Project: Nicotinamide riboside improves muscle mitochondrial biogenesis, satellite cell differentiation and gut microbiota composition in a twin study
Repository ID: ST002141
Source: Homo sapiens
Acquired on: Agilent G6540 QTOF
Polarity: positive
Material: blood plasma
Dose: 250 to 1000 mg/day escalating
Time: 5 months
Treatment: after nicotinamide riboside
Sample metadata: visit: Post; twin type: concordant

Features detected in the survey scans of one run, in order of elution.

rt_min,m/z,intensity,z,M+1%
3.42,987.147,1.2e3,-,-
3.42,857.577,1.1e3,-,-
3.42,1012.072,1.1e3,-,-
3.42,151.096,1.0e3,-,-
3.42,985.149,9.1e2,-,-
3.42,195.124,8.9e2,-,-
3.42,55.990,8.8e2,-,-
3.42,166.087,8.7e2,-,-
3.42,968.213,8.1e2,-,-
3.42,382.379,8.1e2,-,-
3.42,964.216,7.9e2,-,-
3.42,632.421,7.8e2,-,-
3.42,786.277,7.6e2,-,-
3.42,884.494,7.5e2,-,-
3.42,782.283,7.4e2,-,-
3.42,203.063,7.3e2,-,-
3.42,479.131,6.7e2,-,-
3.42,794.786,5.6e2,-,-
3.42,1014.069,5.3e2,-,-
3.42,989.141,5.2e2,-,-
3.42,920.363,5.1e2,-,-
3.42,453.396,5.0e2,-,-
3.42,962.221,5.0e2,-,-
3.42,959.964,4.9e2,-,-
3.42,541.447,4.6e2,-,-
3.42,788.275,4.6e2,-,-
3.42,363.311,4.5e2,-,-
3.42,422.346,4.4e2,-,-
3.43,338.688,1.9e3,-,-
3.43,410.622,1.8e3,-,-
3.43,486.553,1.7e3,-,-
3.43,264.756,1.6e3,-,-
3.43,412.621,1.4e3,-,-
3.43,484.554,1.3e3,-,-
3.43,488.549,1.3e3,-,-
3.43,710.346,1.2e3,-,-
3.43,562.482,9.4e2,-,-
3.43,708.350,8.9e2,-,-
3.43,706.351,7.8e2,-,-
3.43,482.559,6.3e2,-,-
